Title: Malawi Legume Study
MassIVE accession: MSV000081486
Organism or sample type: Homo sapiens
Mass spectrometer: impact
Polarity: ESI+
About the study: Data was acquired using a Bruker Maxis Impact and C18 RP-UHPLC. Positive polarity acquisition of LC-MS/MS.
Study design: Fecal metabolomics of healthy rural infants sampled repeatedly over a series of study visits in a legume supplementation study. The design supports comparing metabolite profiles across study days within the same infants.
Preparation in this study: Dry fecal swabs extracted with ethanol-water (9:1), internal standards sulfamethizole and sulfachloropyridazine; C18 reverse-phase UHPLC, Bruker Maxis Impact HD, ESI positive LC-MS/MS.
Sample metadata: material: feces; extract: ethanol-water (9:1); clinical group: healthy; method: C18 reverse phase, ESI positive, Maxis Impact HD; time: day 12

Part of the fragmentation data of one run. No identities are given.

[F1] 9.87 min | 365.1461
m/z 88.980 : 80 | 90.976 : 999 | 115.079 : 74 | 121.045 : 70 | 149.100 : 109 | 158.965 : 676 | 164.043 : 102 | 170.030 : 83 | 186.076 : 90 | 203.150 : 112 | 207.101 : 99 | 219.061 : 77 | 221.117 : 70 | 226.948 : 669 | 233.028 : 99 | 237.111 : 96 | 237.151 : 74 | 252.884 : 112 | 257.299 : 77 | 287.994 : 102 | 295.902 : 80 | 298.924 : 70 | 305.165 : 74 | 306.100 : 86 | 327.267 : 102 | 329.164 : 99 | 363.169 : 122 | 363.208 : 167.

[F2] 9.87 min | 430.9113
m/z 80.948 : 110 | 87.978 : 56 | 90.977 : 642 | 148.007 : 102 | 158.965 : 293 | 175.008 : 50 | 180.026 : 46 | 219.141 : 46 | 226.951 : 999 | 227.952 : 62 | 231.057 : 60 | 238.037 : 54 | 258.045 : 60 | 264.086 : 66 | 294.940 : 66 | 295.899 : 156 | 296.895 : 50 | 304.968 : 46 | 307.117 : 46 | 315.964 : 50 | 322.143 : 75 | 362.937 : 102 | 365.140 : 48 | 366.140 : 52 | 385.151 : 71 | 400.108 : 75 | 428.300 : 118 | 429.285 : 355.

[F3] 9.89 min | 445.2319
m/z 90.977 : 120 | 148.008 : 103 | 158.964 : 103 | 166.093 : 103 | 176.990 : 133 | 179.123 : 172 | 191.016 : 103 | 195.973 : 309 | 216.922 : 172 | 226.958 : 300 | 233.029 : 111 | 263.957 : 322 | 283.118 : 103 | 286.908 : 150 | 286.990 : 103 | 311.183 : 124 | 328.881 : 163 | 331.949 : 292 | 332.899 : 120 | 369.187 : 120 | 376.290 : 107 | 399.234 : 257 | 419.320 : 129 | 442.944 : 176 | 443.030 : 111 | 443.223 : 163 | 443.303 : 330 | 443.331 : 999.

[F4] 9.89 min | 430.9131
m/z 90.977 : 262 | 91.981 : 55 | 136.003 : 55 | 158.961 : 258 | 159.038 : 44 | 170.015 : 46 | 190.019 : 71 | 206.197 : 65 | 216.136 : 50 | 224.967 : 81 | 226.951 : 999 | 230.998 : 50 | 234.026 : 55 | 256.066 : 61 | 285.137 : 52 | 294.943 : 44 | 295.115 : 73 | 296.043 : 50 | 324.014 : 59 | 350.383 : 67 | 351.253 : 55 | 362.911 : 59 | 427.270 : 42 | 428.307 : 178 | 429.088 : 54 | 429.221 : 46 | 429.283 : 454 | 429.325 : 238.

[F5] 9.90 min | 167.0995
m/z 81.042 : 33 | 84.044 : 66 | 120.066 : 25 | 124.086 : 999 | 125.071 : 165 | 125.106 : 30 | 126.084 : 41 | 127.044 : 46 | 127.084 : 29 | 148.087 : 25 | 149.088 : 29 | 150.060 : 38 | 151.008 : 53 | 152.003 : 45 | 167.102 : 263.

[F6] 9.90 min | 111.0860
m/z 83.060 : 594 | 88.003 : 999 | 95.062 : 567 | 107.013 : 729 | 109.107 : 486.

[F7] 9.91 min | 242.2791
m/z 85.100 : 641 | 90.977 : 388 | 106.944 : 373 | 107.966 : 999 | 143.106 : 254 | 145.073 : 373 | 147.089 : 417 | 158.966 : 358 | 172.983 : 283 | 177.010 : 686 | 184.889 : 477 | 196.974 : 477 | 199.096 : 447 | 202.973 : 268 | 203.150 : 283 | 213.980 : 388 | 226.085 : 358.

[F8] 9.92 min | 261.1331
m/z 90.978 : 999 | 123.013 : 327 | 126.030 : 854 | 130.970 : 436 | 145.068 : 491 | 158.962 : 418 | 161.094 : 345 | 162.095 : 473 | 175.087 : 400 | 185.086 : 327 | 203.094 : 436 | 218.132 : 418 | 220.088 : 418 | 232.148 : 491 | 244.141 : 400 | 244.172 : 454.

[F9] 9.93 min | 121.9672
m/z 98.951 : 217 | 111.856 : 333 | 121.965 : 999.

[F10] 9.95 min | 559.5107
m/z 85.104 : 83 | 87.044 : 60 | 117.095 : 65 | 164.909 : 83 | 181.082 : 67 | 182.990 : 69 | 183.062 : 69 | 186.997 : 65 | 190.023 : 65 | 213.973 : 74 | 216.921 : 85 | 226.950 : 161 | 267.163 : 69 | 288.947 : 74 | 295.887 : 60 | 297.103 : 69 | 312.909 : 65 | 313.159 : 74 | 337.111 : 120 | 356.910 : 62 | 359.215 : 65 | 397.054 : 62 | 400.018 : 60 | 485.431 : 88 | 515.320 : 205 | 516.310 : 168 | 557.440 : 74 | 559.518 : 999.

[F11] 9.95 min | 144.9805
m/z 121.966 : 999 | 122.971 : 30 | 123.965 : 66 | 131.961 : 137 | 144.982 : 268.

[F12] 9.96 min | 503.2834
m/z 132.984 : 52 | 145.065 : 47 | 148.013 : 43 | 158.965 : 164 | 181.068 : 52 | 184.886 : 50 | 191.019 : 43 | 195.964 : 47 | 218.899 : 59 | 226.956 : 83 | 233.022 : 75 | 254.059 : 50 | 270.041 : 41 | 287.124 : 66 | 290.950 : 56 | 360.969 : 65 | 364.955 : 43 | 365.145 : 45 | 369.000 : 49 | 369.219 : 45 | 391.907 : 43 | 437.225 : 52 | 459.301 : 52 | 469.162 : 49 | 501.297 : 47 | 501.326 : 54 | 501.378 : 138 | 503.286 : 999.

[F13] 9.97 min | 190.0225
m/z 87.017 : 96 | 87.975 : 551 | 104.006 : 999 | 105.004 : 263 | 107.057 : 116 | 108.065 : 79 | 111.077 : 68 | 122.018 : 219 | 124.088 : 99 | 125.030 : 55 | 125.067 : 75 | 146.085 : 65 | 147.012 : 359 | 147.055 : 65 | 147.977 : 99 | 148.090 : 75 | 160.093 : 116 | 161.111 : 65 | 163.116 : 96 | 173.020 : 79 | 173.090 : 68 | 175.087 : 96 | 190.022 : 161.

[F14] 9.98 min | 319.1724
m/z 113.055 : 89 | 136.074 : 63 | 168.048 : 60 | 182.891 : 60 | 184.884 : 136 | 189.014 : 83 | 190.969 : 60 | 191.059 : 73 | 201.111 : 66 | 205.991 : 69 | 219.138 : 53 | 233.084 : 109 | 234.083 : 63 | 236.104 : 96 | 251.120 : 93 | 263.141 : 79 | 275.137 : 66 | 275.909 : 89 | 278.145 : 99 | 279.252 : 66 | 283.137 : 60 | 289.882 : 56 | 303.206 : 56 | 317.103 : 56 | 317.131 : 185 | 317.160 : 56 | 317.199 : 73 | 319.170 : 999.

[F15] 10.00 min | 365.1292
m/z 90.977 : 818 | 92.982 : 64 | 125.019 : 60 | 125.100 : 52 | 147.014 : 50 | 150.061 : 54 | 158.965 : 999 | 163.000 : 201 | 163.077 : 104 | 191.014 : 127 | 213.994 : 62 | 220.965 : 52 | 221.022 : 58 | 226.952 : 571 | 227.970 : 106 | 230.991 : 79 | 233.023 : 73 | 243.099 : 62 | 252.875 : 66 | 295.100 : 62 | 295.157 : 110 | 296.102 : 64 | 298.981 : 62 | 316.975 : 64 | 319.282 : 69 | 322.976 : 106 | 363.165 : 75 | 363.224 : 64.

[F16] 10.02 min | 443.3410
m/z 87.043 : 82 | 145.047 : 53 | 170.035 : 61 | 179.067 : 100 | 195.981 : 59 | 206.895 : 84 | 213.976 : 51 | 226.958 : 59 | 233.031 : 108 | 243.145 : 57 | 257.157 : 67 | 263.955 : 139 | 295.161 : 61 | 296.998 : 65 | 299.007 : 53 | 307.101 : 55 | 326.990 : 51 | 371.159 : 92 | 379.048 : 102 | 399.252 : 55 | 404.104 : 57 | 404.982 : 59 | 440.887 : 53 | 441.179 : 78 | 441.221 : 74 | 441.263 : 67 | 441.321 : 147 | 443.336 : 999.

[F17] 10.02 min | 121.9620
m/z 77.035 : 892 | 79.053 : 856 | 80.052 : 571 | 83.061 : 999.

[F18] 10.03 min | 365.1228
m/z 90.976 : 601 | 118.973 : 73 | 158.943 : 87 | 158.963 : 443 | 162.996 : 142 | 180.228 : 50 | 202.907 : 64 | 213.983 : 130 | 219.022 : 53 | 219.063 : 46 | 223.089 : 46 | 226.952 : 999 | 227.949 : 94 | 243.082 : 59 | 243.113 : 53 | 263.954 : 48 | 294.984 : 78 | 295.896 : 53 | 298.069 : 62 | 298.974 : 55 | 322.354 : 66 | 323.262 : 64 | 327.008 : 69 | 345.000 : 50 | 363.134 : 57 | 363.166 : 82 | 363.209 : 55 | 363.245 : 96.

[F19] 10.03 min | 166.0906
m/z 84.044 : 69 | 121.064 : 22 | 123.089 : 36 | 124.086 : 999 | 125.078 : 123 | 148.089 : 55.

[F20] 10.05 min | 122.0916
m/z 82.066 : 999 | 98.946 : 377 | 107.055 : 511.

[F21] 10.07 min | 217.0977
m/z 80.948 : 999 | 82.945 : 306 | 90.977 : 506 | 134.072 : 246 | 135.092 : 180 | 139.066 : 107 | 148.115 : 140 | 148.936 : 147 | 158.068 : 173 | 171.022 : 200 | 173.998 : 127 | 176.119 : 166 | 189.113 : 127.

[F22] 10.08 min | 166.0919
m/z 84.042 : 50 | 85.039 : 46 | 123.081 : 34 | 123.973 : 24 | 124.086 : 999 | 125.090 : 99 | 138.076 : 20 | 148.080 : 26 | 149.089 : 51 | 151.009 : 22.

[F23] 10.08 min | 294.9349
m/z 90.976 : 999 | 148.988 : 59 | 158.962 : 765 | 160.964 : 65 | 161.086 : 103 | 165.094 : 75 | 168.034 : 63 | 170.039 : 84 | 177.087 : 49 | 188.026 : 72 | 195.097 : 54 | 198.023 : 54 | 211.133 : 72 | 214.100 : 51 | 216.125 : 61 | 221.115 : 122 | 226.949 : 749 | 227.955 : 138 | 237.108 : 72 | 247.089 : 61 | 254.143 : 96 | 262.035 : 77 | 275.223 : 56 | 278.167 : 51 | 293.050 : 51 | 293.118 : 51 | 293.168 : 96 | 293.263 : 72.

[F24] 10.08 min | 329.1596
m/z 90.975 : 306 | 98.059 : 52 | 108.987 : 71 | 113.061 : 116 | 123.046 : 93 | 159.969 : 71 | 162.996 : 77 | 183.059 : 71 | 195.970 : 135 | 207.123 : 187 | 213.963 : 87 | 260.057 : 61 | 271.150 : 100 | 283.145 : 52 | 284.993 : 77 | 290.086 : 58 | 295.227 : 97 | 301.120 : 100 | 327.106 : 77 | 327.195 : 77 | 327.252 : 81 | 329.157 : 999.

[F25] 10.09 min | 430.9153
m/z 90.977 : 386 | 158.964 : 205 | 190.993 : 53 | 191.014 : 62 | 225.092 : 58 | 225.115 : 58 | 226.949 : 999 | 227.028 : 62 | 242.112 : 45 | 243.098 : 51 | 263.161 : 66 | 295.901 : 100 | 297.170 : 51 | 298.351 : 43 | 315.963 : 64 | 316.963 : 81 | 328.930 : 47 | 362.148 : 43 | 364.157 : 55 | 365.128 : 90 | 390.018 : 49 | 403.153 : 51 | 427.298 : 94 | 428.195 : 75 | 428.302 : 199 | 428.358 : 120 | 429.281 : 391 | 429.313 : 258.

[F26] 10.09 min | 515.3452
m/z 90.965 : 391 | 107.961 : 445 | 109.103 : 553 | 124.047 : 419 | 168.990 : 324 | 179.178 : 351 | 189.010 : 378 | 195.966 : 756 | 217.079 : 324 | 219.055 : 391 | 226.950 : 338 | 235.963 : 594 | 236.091 : 378 | 244.055 : 351 | 298.986 : 500 | 331.945 : 999 | 348.964 : 351 | 353.133 : 338 | 378.296 : 391 | 379.228 : 432 | 382.225 : 378 | 401.043 : 364 | 467.917 : 338 | 469.312 : 634 | 507.689 : 378 | 513.247 : 580 | 513.335 : 338 | 513.389 : 500.

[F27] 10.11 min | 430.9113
m/z 90.977 : 385 | 107.087 : 83 | 117.960 : 56 | 147.005 : 73 | 156.994 : 78 | 158.964 : 278 | 181.083 : 58 | 226.951 : 999 | 280.075 : 73 | 291.189 : 56 | 305.286 : 76 | 315.962 : 54 | 329.176 : 51 | 334.067 : 58 | 336.109 : 58 | 362.923 : 61 | 362.940 : 68 | 364.975 : 73 | 365.059 : 73 | 365.135 : 85 | 385.204 : 88 | 415.216 : 51 | 428.280 : 97 | 428.314 : 122 | 428.372 : 68 | 429.030 : 83 | 429.284 : 378 | 429.316 : 227.

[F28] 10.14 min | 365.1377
m/z 80.949 : 26 | 90.977 : 132 | 91.978 : 20 | 94.015 : 30 | 95.979 : 17 | 108.986 : 34 | 109.099 : 18 | 139.108 : 19 | 158.964 : 130 | 165.010 : 17 | 170.037 : 21 | 176.975 : 15 | 177.015 : 15 | 181.078 : 15 | 184.889 : 15 | 195.972 : 16 | 212.001 : 15 | 226.951 : 185 | 252.125 : 17 | 253.136 : 15 | 277.144 : 15 | 292.185 : 15 | 295.118 : 17 | 307.099 : 15 | 309.165 : 20 | 322.972 : 15 | 349.188 : 18 | 365.137 : 999.

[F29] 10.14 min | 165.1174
m/z 82.064 : 31 | 106.905 : 21 | 107.044 : 39 | 107.060 : 76 | 120.076 : 33 | 123.092 : 119 | 124.086 : 999 | 125.076 : 48 | 125.909 : 21 | 137.088 : 32 | 139.066 : 33 | 147.091 : 40 | 148.087 : 148 | 165.114 : 430.

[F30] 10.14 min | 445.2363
m/z 104.008 : 49 | 107.966 : 49 | 123.077 : 49 | 158.962 : 62 | 181.974 : 53 | 195.966 : 51 | 205.012 : 49 | 211.039 : 55 | 217.084 : 55 | 226.949 : 58 | 229.155 : 49 | 233.018 : 47 | 259.032 : 64 | 263.939 : 71 | 263.958 : 89 | 295.904 : 58 | 311.011 : 80 | 333.090 : 62 | 379.216 : 49 | 389.170 : 71 | 399.240 : 49 | 399.933 : 71 | 400.931 : 53 | 424.331 : 53 | 443.185 : 49 | 443.240 : 96 | 443.334 : 633 | 445.237 : 999.

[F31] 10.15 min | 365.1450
m/z 82.941 : 53 | 90.976 : 999 | 101.072 : 58 | 136.092 : 51 | 158.920 : 63 | 158.964 : 490 | 159.965 : 65 | 162.997 : 60 | 169.083 : 63 | 170.033 : 153 | 176.795 : 67 | 181.085 : 60 | 191.066 : 81 | 195.954 : 56 | 212.041 : 63 | 216.912 : 51 | 219.104 : 74 | 226.952 : 727 | 227.960 : 86 | 228.956 : 60 | 230.983 : 60 | 242.284 : 77 | 243.101 : 144 | 252.871 : 58 | 276.997 : 72 | 295.896 : 51 | 363.143 : 63 | 363.174 : 98.

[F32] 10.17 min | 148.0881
m/z 105.004 : 31 | 123.964 : 999 | 124.966 : 56 | 133.957 : 120 | 134.961 : 22 | 148.085 : 280.

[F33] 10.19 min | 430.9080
m/z 90.978 : 99 | 101.076 : 53 | 123.042 : 77 | 143.051 : 40 | 158.961 : 306 | 162.048 : 49 | 169.034 : 52 | 170.032 : 43 | 184.905 : 38 | 216.934 : 36 | 221.119 : 36 | 226.907 : 53 | 226.951 : 999 | 227.951 : 84 | 236.051 : 37 | 243.097 : 31 | 252.961 : 40 | 283.924 : 43 | 286.998 : 55 | 294.940 : 40 | 295.093 : 59 | 319.057 : 33 | 365.152 : 64 | 428.236 : 50 | 428.271 : 47 | 428.303 : 89 | 429.221 : 89 | 429.283 : 226.

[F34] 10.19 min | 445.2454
m/z 90.974 : 53 | 123.040 : 42 | 147.010 : 38 | 152.954 : 41 | 170.032 : 120 | 195.968 : 96 | 213.204 : 43 | 226.955 : 43 | 233.023 : 43 | 243.946 : 73 | 253.106 : 38 | 292.154 : 41 | 311.006 : 42 | 315.097 : 49 | 328.988 : 38 | 331.944 : 142 | 337.183 : 43 | 342.190 : 46 | 381.003 : 42 | 389.166 : 42 | 399.242 : 100 | 399.948 : 42 | 400.240 : 46 | 425.325 : 39 | 443.211 : 59 | 443.331 : 753 | 443.416 : 58 | 445.239 : 999.

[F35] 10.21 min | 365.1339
m/z 90.976 : 109 | 131.029 : 17 | 139.070 : 17 | 158.962 : 119 | 159.972 : 19 | 161.024 : 23 | 162.998 : 38 | 169.999 : 17 | 170.020 : 17 | 193.064 : 21 | 193.084 : 17 | 197.078 : 17 | 199.000 : 23 | 217.039 : 17 | 221.120 : 34 | 226.954 : 78 | 230.988 : 19 | 241.059 : 16 | 243.092 : 29 | 293.125 : 17 | 297.980 : 19 | 299.121 : 15 | 305.102 : 27 | 307.151 : 17 | 311.188 : 17 | 363.167 : 30 | 363.245 : 22 | 365.135 : 999.

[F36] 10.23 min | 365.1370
m/z 80.947 : 12 | 87.077 : 16 | 89.057 : 15 | 90.976 : 148 | 123.115 : 14 | 158.902 : 10 | 158.964 : 181 | 170.013 : 13 | 226.893 : 12 | 226.950 : 157 | 227.961 : 15 | 232.006 : 12 | 232.070 : 13 | 235.087 : 17 | 243.007 : 13 | 250.947 : 9 | 252.121 : 15 | 261.145 : 15 | 273.101 : 15 | 278.177 : 11 | 293.222 : 16 | 295.098 : 14 | 337.200 : 13 | 363.124 : 23 | 363.180 : 11 | 363.211 : 20 | 363.242 : 43 | 365.136 : 999.

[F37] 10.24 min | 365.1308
m/z 80.947 : 17 | 82.944 : 10 | 90.976 : 70 | 91.978 : 9 | 148.012 : 14 | 158.963 : 157 | 160.964 : 14 | 161.003 : 13 | 189.058 : 9 | 205.089 : 10 | 226.920 : 12 | 226.950 : 171 | 227.953 : 10 | 229.090 : 16 | 236.123 : 10 | 243.100 : 12 | 265.112 : 12 | 287.090 : 9 | 297.112 : 12 | 307.151 : 14 | 319.109 : 9 | 319.228 : 9 | 335.147 : 9 | 363.134 : 17 | 363.178 : 24 | 363.218 : 21 | 363.249 : 12 | 365.136 : 999.

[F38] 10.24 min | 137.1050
m/z 95.072 : 73 | 137.107 : 999.

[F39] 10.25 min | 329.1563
m/z 90.976 : 310 | 105.009 : 59 | 124.086 : 50 | 137.057 : 50 | 148.006 : 186 | 149.013 : 59 | 149.059 : 144 | 158.964 : 224 | 162.996 : 94 | 172.992 : 53 | 183.063 : 62 | 195.971 : 106 | 197.081 : 65 | 208.121 : 47 | 256.131 : 68 | 260.130 : 59 | 263.952 : 71 | 283.153 : 71 | 286.984 : 62 | 289.156 : 106 | 307.206 : 56 | 326.175 : 50 | 327.203 : 100 | 327.374 : 136 | 329.155 : 999.

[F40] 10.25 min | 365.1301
m/z 87.979 : 12 | 90.975 : 142 | 105.000 : 9 | 108.988 : 9 | 109.966 : 15 | 148.011 : 12 | 158.964 : 129 | 162.995 : 16 | 163.115 : 8 | 168.029 : 10 | 170.027 : 8 | 179.114 : 9 | 199.091 : 11 | 216.921 : 8 | 222.100 : 11 | 226.951 : 184 | 227.962 : 21 | 231.055 : 8 | 240.157 : 10 | 243.114 : 10 | 252.822 : 8 | 295.890 : 9 | 324.158 : 11 | 363.115 : 8 | 363.148 : 8 | 363.188 : 11 | 363.214 : 16 | 365.135 : 999.

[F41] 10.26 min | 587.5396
m/z 80.949 : 546 | 101.070 : 390 | 148.014 : 406 | 172.813 : 796 | 203.032 : 406 | 213.977 : 624 | 217.948 : 999 | 226.945 : 765 | 235.964 : 999 | 249.035 : 437 | 261.178 : 468 | 263.962 : 952 | 294.169 : 468 | 321.922 : 468 | 323.117 : 453 | 325.146 : 437 | 329.002 : 546 | 337.107 : 827 | 383.948 : 406 | 395.216 : 515 | 396.222 : 406 | 468.903 : 484 | 495.881 : 406 | 520.263 : 421 | 584.400 : 515 | 585.400 : 484 | 585.542 : 515 | 585.922 : 421.

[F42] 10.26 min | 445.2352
m/z 87.976 : 52 | 90.979 : 52 | 119.007 : 40 | 128.952 : 41 | 168.957 : 40 | 173.030 : 68 | 179.116 : 74 | 191.016 : 40 | 195.969 : 63 | 211.100 : 81 | 226.123 : 52 | 226.948 : 81 | 233.025 : 72 | 234.096 : 40 | 263.964 : 68 | 298.995 : 61 | 315.101 : 57 | 331.954 : 160 | 377.017 : 50 | 389.170 : 56 | 390.156 : 45 | 399.237 : 110 | 400.205 : 56 | 400.242 : 43 | 403.162 : 66 | 443.222 : 57 | 443.334 : 390 | 445.237 : 999.

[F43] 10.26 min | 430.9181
m/z 90.976 : 290 | 134.998 : 48 | 158.960 : 220 | 160.021 : 50 | 162.997 : 50 | 181.088 : 44 | 209.077 : 63 | 226.952 : 999 | 240.043 : 48 | 241.045 : 50 | 262.022 : 57 | 274.147 : 74 | 286.053 : 44 | 292.063 : 44 | 294.954 : 65 | 316.123 : 55 | 346.956 : 52 | 350.961 : 48 | 360.961 : 55 | 362.927 : 81 | 365.140 : 120 | 380.973 : 59 | 382.231 : 57 | 400.174 : 76 | 428.306 : 113 | 428.997 : 46 | 429.282 : 545 | 429.314 : 262.

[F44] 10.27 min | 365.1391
m/z 90.976 : 213 | 120.054 : 17 | 158.962 : 73 | 160.973 : 16 | 162.049 : 18 | 162.995 : 14 | 191.009 : 12 | 193.084 : 27 | 195.980 : 21 | 199.168 : 16 | 212.004 : 15 | 223.095 : 12 | 226.910 : 22 | 226.950 : 193 | 227.087 : 21 | 230.936 : 17 | 234.014 : 16 | 250.090 : 19 | 256.972 : 21 | 278.033 : 24 | 295.118 : 19 | 297.140 : 16 | 298.970 : 28 | 307.144 : 18 | 322.978 : 15 | 351.734 : 22 | 363.179 : 36 | 365.135 : 999.

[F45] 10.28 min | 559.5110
m/z 90.980 : 48 | 113.049 : 35 | 123.043 : 43 | 157.126 : 36 | 158.963 : 35 | 181.083 : 68 | 191.075 : 38 | 195.972 : 64 | 203.125 : 36 | 215.929 : 42 | 218.928 : 66 | 221.144 : 35 | 226.953 : 62 | 253.153 : 38 | 303.959 : 36 | 323.050 : 58 | 354.897 : 38 | 392.174 : 38 | 411.281 : 48 | 421.011 : 43 | 514.004 : 48 | 515.132 : 36 | 556.367 : 155 | 556.448 : 45 | 557.229 : 35 | 557.366 : 41 | 557.427 : 48 | 559.519 : 999.

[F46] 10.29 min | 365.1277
m/z 90.977 : 648 | 147.016 : 122 | 151.015 : 148 | 158.962 : 999 | 159.970 : 153 | 160.965 : 86 | 163.076 : 225 | 183.055 : 117 | 188.084 : 99 | 188.105 : 126 | 211.077 : 90 | 225.881 : 99 | 226.950 : 661 | 227.965 : 180 | 233.025 : 117 | 234.123 : 99 | 237.102 : 86 | 243.095 : 112 | 247.124 : 99 | 263.090 : 86 | 270.139 : 99 | 297.058 : 104 | 298.971 : 126 | 303.191 : 95 | 305.149 : 130 | 318.115 : 122 | 363.215 : 234 | 363.257 : 166.

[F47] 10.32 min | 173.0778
m/z 87.978 : 78 | 90.977 : 47 | 106.954 : 78 | 130.060 : 97 | 130.094 : 45 | 158.095 : 43 | 173.078 : 999.

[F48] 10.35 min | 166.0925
m/z 81.041 : 22 | 84.020 : 27 | 84.044 : 66 | 84.078 : 29 | 124.086 : 999 | 125.069 : 136 | 125.085 : 173 | 126.077 : 27 | 127.051 : 30 | 148.087 : 72 | 149.071 : 25 | 150.076 : 40.

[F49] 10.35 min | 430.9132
m/z 80.946 : 31 | 90.977 : 170 | 141.026 : 34 | 141.129 : 35 | 158.964 : 281 | 161.019 : 31 | 162.996 : 29 | 163.065 : 29 | 224.954 : 35 | 226.952 : 999 | 231.004 : 35 | 252.877 : 35 | 270.176 : 32 | 271.179 : 42 | 285.120 : 31 | 294.940 : 31 | 296.981 : 34 | 311.294 : 27 | 337.108 : 31 | 357.121 : 39 | 362.922 : 34 | 362.997 : 29 | 393.240 : 27 | 427.053 : 32 | 427.229 : 27 | 428.311 : 93 | 429.217 : 39 | 429.282 : 268.

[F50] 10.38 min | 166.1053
m/z 83.047 : 20 | 83.059 : 28 | 84.024 : 26 | 84.046 : 64 | 121.075 : 26 | 124.061 : 25 | 124.086 : 999 | 125.075 : 64 | 125.094 : 101 | 148.088 : 101 | 149.080 : 26 | 151.015 : 40.

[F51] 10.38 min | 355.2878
m/z 90.977 : 999 | 117.091 : 470 | 121.100 : 367 | 123.029 : 279 | 133.067 : 441 | 150.927 : 382 | 179.110 : 338 | 181.089 : 367 | 187.013 : 397 | 188.230 : 529 | 212.109 : 235 | 213.119 : 352 | 217.074 : 529 | 218.912 : 544 | 223.095 : 308 | 241.044 : 338 | 249.180 : 323 | 251.124 : 323 | 280.134 : 264 | 287.090 : 235 | 291.088 : 397 | 313.207 : 367 | 317.135 : 455 | 336.056 : 264 | 353.154 : 720 | 353.203 : 279 | 353.286 : 676.
